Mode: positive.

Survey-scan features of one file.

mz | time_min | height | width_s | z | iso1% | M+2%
360.323 | 17.03 | 5.5e1 | 4 | - | - | -
692.679 | 17.03 | 5.4e1 | 5 | - | - | -
697.632 | 17.03 | 4.7e1 | 7 | - | - | -
497.492 | 17.03 | 1.8e1 | 3 | - | - | -
591.555 | 17.04 | 6.6e1 | 15 | - | - | -
584.594 | 17.05 | 4.9e1 | 4 | - | - | -
520.481 | 17.05 | 4.9e1 | 10 | - | - | -
601.543 | 17.05 | 4.8e1 | 5 | - | - | -
500.517 | 17.05 | 2.8e1 | 7 | - | - | -
103.955 | 17.05 | 2.3e1 | 5 | - | - | -
766.701 | 17.05 | 2.1e1 | 5 | - | - | -
327.246 | 17.05 | 1.4e1 | 4 | - | - | -
686.639 | 17.06 | 6.6e1 | 13 | - | - | -
639.628 | 17.06 | 4.9e1 | 5 | - | - | -
532.473 | 17.06 | 4.2e1 | 4 | - | - | -
511.508 | 17.06 | 2.8e1 | 3 | - | - | -
603.555 | 17.07 | 6.9e1 | 4 | - | - | -
526.517 | 17.07 | 6.9e1 | 17 | - | - | -
665.651 | 17.07 | 5.5e1 | 3 | - | - | -
744.727 | 17.07 | 4.7e1 | 7 | - | - | -
685.623 | 17.07 | 4.5e1 | 6 | - | - | -
555.561 | 17.07 | 3.6e1 | 8 | - | - | -
500.502 | 17.07 | 3.4e1 | 7 | - | - | -
727.650 | 17.07 | 3.1e1 | 4 | - | - | -
186.150 | 17.07 | 1.8e1 | 4 | - | - | -
508.479 | 17.07 | 5.9e1 | 10 | - | - | -
673.630 | 17.07 | 4.6e1 | 6 | - | - | -
469.915 | 17.07 | 4.1e1 | 4 | - | - | -
728.694 | 17.07 | 3.7e1 | 4 | - | - | -
744.698 | 17.07 | 3.5e1 | 5 | - | - | -
519.452 | 17.07 | 3.3e1 | 11 | - | - | -
752.696 | 17.07 | 2.5e1 | 13 | - | - | -
542.551 | 17.08 | 5.1e1 | 4 | - | - | -
691.670 | 17.08 | 4.7e1 | 4 | - | - | -
627.541 | 17.08 | 3.9e1 | 4 | - | - | -
411.342 | 17.08 | 3.1e1 | 6 | - | - | -
764.730 | 17.08 | 3.1e1 | 5 | - | - | -
470.475 | 17.08 | 2.0e1 | 4 | - | - | -
670.605 | 17.09 | 6.0e1 | 10 | - | - | -
597.598 | 17.09 | 5.5e1 | 11 | - | - | -
615.544 | 17.09 | 5.1e1 | 4 | - | - | -
573.499 | 17.09 | 5.1e1 | 4 | - | - | -
626.545 | 17.09 | 5.0e1 | 6 | - | - | -
683.618 | 17.09 | 3.5e1 | 5 | - | - | -
530.460 | 17.09 | 3.2e1 | 5 | - | - | -
497.476 | 17.09 | 2.4e1 | 5 | - | - | -
742.492 | 17.09 | 2.2e1 | 6 | - | - | -
493.439 | 17.09 | 1.6e1 | 4 | - | - | -
600.540 | 17.10 | 6.9e1 | 11 | - | - | -
512.509 | 17.10 | 6.5e1 | 31 | - | - | -
687.640 | 17.10 | 5.6e1 | 9 | - | - | -
720.693 | 17.10 | 5.5e1 | 4 | - | - | -
714.669 | 17.10 | 5.2e1 | 9 | - | - | -
587.525 | 17.10 | 4.8e1 | 6 | - | - | -
731.678 | 17.10 | 3.8e1 | 3 | - | - | -
742.697 | 17.10 | 3.7e1 | 8 | - | - | -
511.497 | 17.10 | 3.6e1 | 7 | - | - | -
464.411 | 17.10 | 2.3e1 | 5 | - | - | -
491.426 | 17.10 | 1.8e1 | 5 | - | - | -
651.635 | 17.11 | 7.1e1 | 6 | - | - | -
659.608 | 17.11 | 7.0e1 | 10 | - | - | -
680.677 | 17.11 | 6.6e1 | 15 | - | - | -
570.583 | 17.11 | 4.8e1 | 3 | - | - | -
492.449 | 17.11 | 3.6e1 | 6 | - | - | -
495.465 | 17.11 | 2.8e1 | 5 | - | - | -
870.753 | 17.11 | 2.6e1 | 7 | - | - | -
243.935 | 17.11 | 2.4e1 | 4 | - | - | -
774.754 | 17.11 | 2.2e1 | 3 | - | - | -
539.525 | 17.12 | 5.8e1 | 4 | - | - | -
575.522 | 17.12 | 5.7e1 | 4 | - | - | -
508.470 | 17.12 | 5.2e1 | 4 | - | - | -
683.607 | 17.12 | 4.4e1 | 4 | - | - | -
533.466 | 17.12 | 4.1e1 | 10 | - | - | -
726.673 | 17.12 | 3.6e1 | 8 | 1 | 54 | -
537.905 | 17.12 | 3.2e1 | 6 | - | - | -
803.743 | 17.12 | 1.9e1 | 5 | - | - | -
560.506 | 17.12 | 6.7e1 | 41 | - | - | -
684.636 | 17.12 | 6.3e1 | 7 | - | - | -
693.678 | 17.12 | 4.8e1 | 5 | - | - | -
469.926 | 17.12 | 3.9e1 | 3 | - | - | -
480.438 | 17.12 | 3.2e1 | 4 | - | - | -
504.442 | 17.12 | 2.7e1 | 5 | - | - | -
478.440 | 17.12 | 2.0e1 | 6 | - | - | -
700.651 | 17.13 | 6.4e1 | 7 | - | - | -
770.817 | 17.13 | 5.5e1 | 10 | - | - | -
655.581 | 17.13 | 5.0e1 | 10 | - | - | -
685.617 | 17.13 | 4.6e1 | 7 | - | - | -
506.460 | 17.13 | 4.2e1 | 6 | - | - | -
399.300 | 17.13 | 3.9e1 | 4 | - | - | -
605.880 | 17.13 | 2.6e1 | 6 | - | - | -
505.443 | 17.13 | 2.0e1 | 7 | - | - | -
462.841 | 17.13 | 1.7e1 | 3 | - | - | -
645.592 | 17.14 | 7.1e1 | 26 | - | - | -
706.702 | 17.14 | 6.3e1 | 4 | - | - | -
510.488 | 17.14 | 6.0e1 | 11 | - | - | -
702.849 | 17.14 | 5.6e1 | 6 | - | - | -
586.519 | 17.14 | 5.3e1 | 6 | - | - | -
584.500 | 17.14 | 4.7e1 | 4 | - | - | -
677.658 | 17.14 | 4.4e1 | 3 | - | - | -
569.579 | 17.14 | 4.2e1 | 7 | - | - | -
585.503 | 17.14 | 3.7e1 | 5 | - | - | -
544.482 | 17.14 | 3.4e1 | 3 | - | - | -
530.830 | 17.14 | 2.8e1 | 8 | - | - | -
326.870 | 17.14 | 2.4e1 | 3 | - | - | -
313.233 | 17.14 | 2.2e1 | 6 | - | - | -
107.966 | 17.14 | 1.8e1 | 15 | - | - | -
804.799 | 17.14 | 1.7e1 | 3 | - | - | -
574.527 | 17.15 | 7.2e1 | 9 | - | - | -
577.533 | 17.15 | 6.9e1 | 10 | - | - | -
546.489 | 17.15 | 6.4e1 | 15 | - | - | -
520.481 | 17.15 | 5.5e1 | 4 | - | - | -
613.523 | 17.15 | 3.3e1 | 4 | - | - | -
466.424 | 17.15 | 2.6e1 | 6 | - | - | -
768.710 | 17.15 | 2.1e1 | 9 | - | - | -
691.551 | 17.15 | 1.6e1 | 4 | - | - | -
589.539 | 17.16 | 6.7e1 | 3 | - | - | -
628.560 | 17.16 | 6.3e1 | 4 | - | - | -
629.558 | 17.16 | 6.0e1 | 9 | - | - | -
583.591 | 17.16 | 4.4e1 | 4 | - | - | -
514.528 | 17.16 | 3.9e1 | 3 | - | - | -
743.728 | 17.16 | 2.3e1 | 4 | - | - | -
103.955 | 17.16 | 2.2e1 | 7 | - | - | -
515.877 | 17.16 | 1.5e1 | 4 | - | - | -
661.625 | 17.17 | 6.4e1 | 2 | - | - | -
657.584 | 17.17 | 6.3e1 | 3 | - | - | -
691.686 | 17.17 | 5.5e1 | 3 | - | - | -
401.941 | 17.17 | 3.1e1 | 4 | - | - | -
619.428 | 17.17 | 2.9e1 | 10 | - | - | -
756.724 | 17.17 | 2.9e1 | 8 | - | - | -
513.510 | 17.17 | 2.6e1 | 5 | - | - | -
772.743 | 17.17 | 1.8e1 | 5 | - | - | -
1110.765 | 17.17 | 1.7e1 | 5 | - | - | -
686.632 | 17.18 | 7.2e1 | 6 | - | - | -
643.575 | 17.18 | 6.6e1 | 5 | - | - | -
539.522 | 17.18 | 6.3e1 | 20 | - | - | -
730.703 | 17.18 | 5.1e1 | 12 | - | - | -
740.675 | 17.18 | 3.8e1 | 5 | - | - | -
766.702 | 17.18 | 2.9e1 | 4 | - | - | -
563.517 | 17.18 | 5.9e1 | 10 | - | - | -
525.516 | 17.18 | 4.7e1 | 5 | - | - | -
506.467 | 17.18 | 4.6e1 | 5 | - | - | -
561.504 | 17.18 | 4.6e1 | 9 | - | - | -
443.332 | 17.18 | 4.5e1 | 5 | - | - | -
518.468 | 17.18 | 3.5e1 | 10 | - | - | -
528.449 | 17.18 | 2.3e1 | 3 | - | - | -
707.504 | 17.18 | 1.8e1 | 4 | - | - | -
454.433 | 17.18 | 1.8e1 | 8 | - | - | -
773.803 | 17.18 | 1.7e1 | 5 | - | - | -
102.125 | 17.18 | 1.6e1 | 6 | - | - | -
788.764 | 17.18 | 1.5e1 | 5 | - | - | -
406.322 | 17.19 | 4.8e1 | 8 | - | - | -
770.838 | 17.19 | 4.6e1 | 3 | - | - | -
677.672 | 17.19 | 4.3e1 | 4 | - | - | -
555.551 | 17.19 | 3.9e1 | 9 | - | - | -
480.448 | 17.19 | 3.5e1 | 3 | - | - | -
447.904 | 17.19 | 2.6e1 | 6 | - | - | -
945.821 | 17.19 | 1.9e1 | 4 | - | - | -
665.645 | 17.20 | 6.1e1 | 7 | - | - | -
736.725 | 17.20 | 4.8e1 | 3 | - | - | -
707.737 | 17.20 | 2.8e1 | 4 | - | - | -
478.434 | 17.20 | 2.4e1 | 10 | - | - | -
718.698 | 17.21 | 5.9e1 | 15 | - | - | -
545.469 | 17.21 | 3.2e1 | 5 | - | - | -
528.541 | 17.21 | 3.2e1 | 5 | - | - | -
611.598 | 17.22 | 6.4e1 | 4 | - | - | -
589.529 | 17.22 | 6.3e1 | 4 | - | - | -
573.495 | 17.22 | 4.9e1 | 15 | - | - | -
689.666 | 17.22 | 4.8e1 | 8 | - | - | -
521.472 | 17.22 | 4.7e1 | 16 | - | - | -
399.313 | 17.22 | 4.6e1 | 7 | - | - | -
498.491 | 17.22 | 4.5e1 | 17 | - | - | -
509.476 | 17.22 | 4.1e1 | 14 | - | - | -
838.822 | 17.22 | 3.5e1 | 7 | - | - | -
584.497 | 17.22 | 3.1e1 | 6 | - | - | -
507.465 | 17.22 | 2.7e1 | 6 | - | - | -
938.760 | 17.22 | 2.7e1 | 8 | - | - | -
499.485 | 17.22 | 2.0e1 | 7 | - | - | -
675.640 | 17.23 | 7.1e1 | 8 | - | - | -
692.683 | 17.23 | 7.1e1 | 7 | - | - | -
704.682 | 17.23 | 6.0e1 | 4 | - | - | -
572.492 | 17.23 | 5.0e1 | 2 | - | - | -
535.491 | 17.23 | 4.5e1 | 3 | - | - | -
525.504 | 17.23 | 3.9e1 | 6 | - | - | -
906.815 | 17.23 | 3.3e1 | 11 | - | - | -
493.431 | 17.23 | 2.5e1 | 11 | - | - | -
701.640 | 17.23 | 4.3e1 | 12 | - | - | -
696.715 | 17.23 | 2.8e1 | 3 | - | - | -
670.614 | 17.24 | 6.7e1 | 9 | - | - | -
687.636 | 17.24 | 6.6e1 | 5 | - | - | -
587.520 | 17.24 | 5.2e1 | 17 | - | - | -
586.527 | 17.24 | 5.0e1 | 3 | - | - | -
754.422 | 17.24 | 3.5e1 | 4 | - | - | -
541.545 | 17.24 | 3.1e1 | 9 | - | - | -
870.756 | 17.24 | 2.8e1 | 6 | - | - | -
754.711 | 17.24 | 2.7e1 | 6 | - | - | -
729.690 | 17.24 | 2.5e1 | 4 | - | - | -
147.930 | 17.24 | 1.3e1 | 3 | - | - | -
617.551 | 17.25 | 6.4e1 | 4 | - | - | -
634.873 | 17.25 | 5.9e1 | 17 | - | - | -
629.565 | 17.25 | 5.3e1 | 4 | - | - | -
708.721 | 17.25 | 3.7e1 | 4 | - | - | -
766.718 | 17.25 | 3.4e1 | 6 | 1 | 63 | -
519.450 | 17.25 | 2.7e1 | 5 | - | - | -
103.957 | 17.25 | 2.6e1 | 3 | - | - | -
583.871 | 17.25 | 1.8e1 | 4 | - | - | -
686.656 | 17.26 | 6.7e1 | 6 | - | - | -
714.663 | 17.26 | 5.8e1 | 8 | - | - | -
615.549 | 17.26 | 5.6e1 | 7 | - | - | -
777.530 | 17.26 | 5.0e1 | 7 | - | - | -
556.575 | 17.26 | 4.1e1 | 5 | - | - | -
441.301 | 17.26 | 3.9e1 | 4 | - | - | -
667.582 | 17.26 | 3.9e1 | 7 | - | - | -
701.396 | 17.27 | 7.1e1 | 5 | 1 | 41 | -
684.626 | 17.27 | 5.5e1 | 4 | - | - | -
693.670 | 17.27 | 5.2e1 | 6 | - | - | -
525.515 | 17.27 | 4.3e1 | 6 | - | - | -
598.615 | 17.27 | 4.0e1 | 3 | - | - | -
1083.759 | 17.27 | 3.9e1 | 7 | - | - | -
745.715 | 17.27 | 3.1e1 | 5 | - | - | -
605.882 | 17.27 | 2.7e1 | 5 | - | - | -
495.462 | 17.27 | 2.5e1 | 7 | - | - | -
599.602 | 17.27 | 2.0e1 | 3 | - | - | -
464.423 | 17.27 | 2.0e1 | 3 | - | - | -
611.615 | 17.28 | 5.5e1 | 4 | - | - | -
520.481 | 17.28 | 4.9e1 | 4 | - | - | -
749.538 | 17.28 | 3.1e1 | 4 | - | - | -
826.821 | 17.28 | 1.6e1 | 6 | - | - | -
102.091 | 17.28 | 1.6e1 | 6 | - | - | -
770.828 | 17.29 | 5.0e1 | 3 | - | - | -
688.436 | 17.29 | 4.4e1 | 4 | - | - | -
494.451 | 17.29 | 3.6e1 | 4 | - | - | -
788.780 | 17.29 | 2.4e1 | 4 | - | - | -
621.446 | 17.29 | 1.6e1 | 4 | - | - | -
710.666 | 17.29 | 4.6e1 | 5 | - | - | -
802.768 | 17.29 | 4.3e1 | 5 | - | - | -
542.544 | 17.29 | 3.8e1 | 5 | - | - | -
480.439 | 17.29 | 3.3e1 | 5 | - | - | -
537.902 | 17.29 | 2.7e1 | 6 | - | - | -
707.472 | 17.29 | 2.3e1 | 4 | - | - | -
505.428 | 17.29 | 2.2e1 | 5 | - | - | -
631.578 | 17.30 | 7.1e1 | 12 | - | - | -
704.690 | 17.30 | 6.4e1 | 6 | - | - | -
698.657 | 17.30 | 5.9e1 | 4 | - | - | -
707.678 | 17.30 | 4.6e1 | 7 | - | - | -
511.498 | 17.30 | 4.1e1 | 4 | - | - | -
699.639 | 17.30 | 4.0e1 | 5 | - | - | -
423.335 | 17.30 | 2.4e1 | 6 | - | - | -
186.150 | 17.30 | 1.7e1 | 5 | - | - | -
716.688 | 17.31 | 5.9e1 | 16 | - | - | -
629.556 | 17.31 | 5.7e1 | 4 | - | - | -
508.470 | 17.31 | 5.2e1 | 4 | - | - | -
741.862 | 17.31 | 3.0e1 | 3 | - | - | -
466.422 | 17.31 | 2.4e1 | 4 | - | - | -
495.452 | 17.31 | 2.3e1 | 9 | - | - | -
385.278 | 17.31 | 1.9e1 | 4 | - | - | -
406.329 | 17.32 | 4.1e1 | 9 | - | - | -
506.457 | 17.32 | 3.8e1 | 6 | - | - | -
401.939 | 17.32 | 3.2e1 | 10 | - | - | -
938.746 | 17.32 | 2.5e1 | 5 | - | - | -
748.769 | 17.32 | 2.4e1 | 4 | - | - | -
102.088 | 17.32 | 2.2e1 | 6 | - | - | -
543.441 | 17.32 | 1.9e1 | 4 | - | - | -
566.882 | 17.33 | 6.5e1 | 5 | - | - | -
570.575 | 17.33 | 4.5e1 | 4 | - | - | -
469.919 | 17.33 | 4.3e1 | 6 | - | - | -
683.607 | 17.33 | 3.6e1 | 7 | - | - | -
670.609 | 17.34 | 6.8e1 | 18 | - | - | -
642.589 | 17.34 | 6.7e1 | 6 | - | - | -
577.542 | 17.34 | 6.7e1 | 4 | - | - | -
762.699 | 17.34 | 3.6e1 | 4 | - | - | -
518.448 | 17.34 | 3.2e1 | 6 | - | - | -
537.914 | 17.34 | 2.5e1 | 9 | - | - | -
800.767 | 17.34 | 2.5e1 | 4 | - | - | -
313.233 | 17.34 | 1.7e1 | 7 | - | - | -
668.633 | 17.34 | 6.8e1 | 4 | - | - | -
575.522 | 17.34 | 6.0e1 | 9 | - | - | -
615.556 | 17.34 | 5.8e1 | 5 | - | - | -
537.505 | 17.34 | 4.9e1 | 16 | - | - | -
556.576 | 17.34 | 4.0e1 | 9 | - | - | -
697.648 | 17.34 | 3.9e1 | 5 | - | - | -
355.276 | 17.34 | 3.7e1 | 13 | - | - | -
518.463 | 17.34 | 3.5e1 | 6 | - | - | -
877.837 | 17.34 | 2.1e1 | 7 | - | - | -
499.494 | 17.34 | 1.9e1 | 5 | - | - | -
107.966 | 17.34 | 1.5e1 | 4 | - | - | -
700.651 | 17.35 | 6.3e1 | 4 | - | - | -
629.560 | 17.35 | 5.7e1 | 10 | - | - | -
443.322 | 17.35 | 5.1e1 | 10 | - | - | -
129.986 | 17.35 | 4.0e1 | 21 | - | - | -
494.466 | 17.35 | 4.0e1 | 6 | - | - | -
666.807 | 17.35 | 2.9e1 | 3 | - | - | -
507.453 | 17.35 | 2.5e1 | 8 | - | - | -
916.813 | 17.35 | 1.1e1 | 5 | - | - | -
577.531 | 17.36 | 6.5e1 | 4 | - | - | -
655.586 | 17.36 | 5.5e1 | 6 | - | - | -
599.516 | 17.36 | 4.7e1 | 5 | - | - | -
496.474 | 17.36 | 4.4e1 | 6 | - | - | -
613.526 | 17.36 | 3.6e1 | 4 | - | - | -
527.533 | 17.36 | 3.1e1 | 7 | - | - | -
634.863 | 17.37 | 6.4e1 | 10 | - | - | -
653.659 | 17.37 | 4.8e1 | 8 | - | - | -
508.478 | 17.37 | 4.6e1 | 7 | - | - | -
669.580 | 17.37 | 4.3e1 | 4 | - | - | -
506.451 | 17.37 | 4.2e1 | 4 | - | - | -
478.427 | 17.37 | 3.0e1 | 10 | - | - | -
709.740 | 17.37 | 1.8e1 | 4 | - | - | -
560.510 | 17.38 | 6.7e1 | 5 | - | - | -
675.640 | 17.38 | 6.1e1 | 7 | - | - | -
687.647 | 17.38 | 5.4e1 | 11 | - | - | -
563.522 | 17.38 | 5.2e1 | 4 | - | - | -
716.679 | 17.38 | 5.1e1 | 6 | - | - | -
584.604 | 17.38 | 4.8e1 | 4 | - | - | -
558.487 | 17.38 | 4.8e1 | 6 | - | - | -
724.656 | 17.38 | 4.5e1 | 3 | - | - | -
627.546 | 17.38 | 4.5e1 | 8 | - | - | -
493.445 | 17.38 | 2.2e1 | 6 | - | - | -
743.718 | 17.38 | 2.2e1 | 7 | - | - | -
457.329 | 17.38 | 1.9e1 | 5 | - | - | -
1074.749 | 17.38 | 1.6e1 | 6 | - | - | -
665.661 | 17.39 | 5.2e1 | 5 | - | - | -
730.695 | 17.39 | 4.9e1 | 2 | - | - | -
525.506 | 17.39 | 4.6e1 | 16 | - | - | -
712.660 | 17.39 | 4.5e1 | 8 | - | - | -
555.557 | 17.39 | 3.7e1 | 4 | - | - | -
492.437 | 17.39 | 3.3e1 | 6 | - | - | -
571.474 | 17.39 | 2.9e1 | 5 | - | - | -
495.462 | 17.39 | 2.6e1 | 4 | - | - | -
485.359 | 17.39 | 1.4e1 | 4 | - | - | -
671.603 | 17.40 | 5.2e1 | 3 | - | - | -
469.920 | 17.40 | 5.0e1 | 7 | - | - | -
542.553 | 17.40 | 3.9e1 | 6 | - | - | -
535.485 | 17.40 | 3.5e1 | 3 | - | - | -
519.452 | 17.40 | 3.1e1 | 13 | - | - | -
498.891 | 17.40 | 7.0e1 | 9 | - | - | -
563.514 | 17.40 | 6.2e1 | 6 | - | - | -
673.624 | 17.40 | 6.1e1 | 7 | - | - | -
685.637 | 17.40 | 6.1e1 | 4 | - | - | -
514.527 | 17.40 | 3.0e1 | 4 | - | - | -
1142.721 | 17.40 | 1.9e1 | 5 | - | - | -
407.334 | 17.40 | 1.8e1 | 3 | - | - | -
566.876 | 17.41 | 7.0e1 | 9 | - | - | -
534.494 | 17.41 | 6.6e1 | 24 | - | - | -
677.641 | 17.41 | 6.6e1 | 9 | - | - | -
626.655 | 17.41 | 3.7e1 | 3 | - | - | -
481.435 | 17.41 | 1.8e1 | 7 | - | - | -
506.461 | 17.42 | 4.4e1 | 9 | - | - | -
741.876 | 17.42 | 2.4e1 | 3 | - | - | -
493.436 | 17.42 | 2.3e1 | 8 | - | - | -
651.639 | 17.43 | 6.7e1 | 7 | - | - | -
615.542 | 17.43 | 6.3e1 | 18 | - | - | -
717.679 | 17.43 | 5.1e1 | 9 | - | - | -
709.509 | 17.43 | 3.8e1 | 6 | - | - | -
710.649 | 17.43 | 3.7e1 | 4 | - | - | -
713.640 | 17.43 | 3.7e1 | 8 | - | - | -
513.510 | 17.43 | 2.6e1 | 8 | - | - | -
1042.781 | 17.43 | 2.1e1 | 7 | - | - | -
834.691 | 17.43 | 2.0e1 | 4 | - | - | -
675.632 | 17.44 | 7.1e1 | 6 | - | - | -
482.461 | 17.44 | 3.6e1 | 5 | - | - | -
557.470 | 17.44 | 3.6e1 | 7 | - | - | -
605.887 | 17.44 | 3.3e1 | 9 | - | - | -
698.204 | 17.44 | 2.4e1 | 8 | - | - | -
1006.751 | 17.44 | 2.0e1 | 11 | - | - | -
464.420 | 17.44 | 1.9e1 | 6 | - | - | -
770.838 | 17.45 | 5.5e1 | 3 | - | - | -
468.442 | 17.45 | 2.3e1 | 4 | - | - | -
656.588 | 17.45 | 6.8e1 | 8 | - | - | -
721.590 | 17.45 | 5.3e1 | 5 | - | - | -
498.497 | 17.45 | 4.3e1 | 12 | - | - | -
702.849 | 17.46 | 7.0e1 | 16 | - | - | -
572.505 | 17.46 | 5.1e1 | 3 | - | - | -
570.580 | 17.46 | 4.6e1 | 5 | - | - | -
452.420 | 17.46 | 2.0e1 | 3 | - | - | -
429.305 | 17.46 | 1.3e1 | 3 | - | - | -
706.690 | 17.47 | 6.8e1 | 5 | - | - | -
700.649 | 17.47 | 6.1e1 | 7 | - | - | -
551.519 | 17.47 | 5.5e1 | 3 | - | - | -
587.515 | 17.47 | 5.1e1 | 14 | - | - | -
698.637 | 17.47 | 5.0e1 | 12 | - | - | -
547.492 | 17.47 | 4.6e1 | 23 | - | - | -
612.526 | 17.47 | 4.0e1 | 4 | - | - | -
425.363 | 17.47 | 3.0e1 | 4 | - | - | -
727.673 | 17.47 | 2.4e1 | 5 | - | - | -
186.144 | 17.47 | 2.1e1 | 5 | - | - | -
450.394 | 17.47 | 2.0e1 | 5 | - | - | -
767.697 | 17.47 | 1.8e1 | 3 | - | - | -
834.741 | 17.47 | 1.8e1 | 7 | - | - | -
614.544 | 17.48 | 6.8e1 | 12 | - | - | -
694.675 | 17.48 | 6.4e1 | 6 | - | - | -
716.685 | 17.48 | 6.3e1 | 16 | - | - | -
510.495 | 17.48 | 6.3e1 | 28 | - | - | -
555.552 | 17.48 | 5.0e1 | 6 | - | - | -
537.509 | 17.48 | 4.9e1 | 9 | - | - | -
669.584 | 17.48 | 4.5e1 | 5 | - | - | -
654.677 | 17.48 | 3.7e1 | 5 | - | - | -
974.795 | 17.48 | 3.2e1 | 4 | - | - | -
401.936 | 17.48 | 2.9e1 | 4 | - | - | -
529.440 | 17.48 | 1.8e1 | 4 | - | - | -
643.586 | 17.49 | 6.6e1 | 8 | - | - | -
541.543 | 17.49 | 4.2e1 | 7 | - | - | -
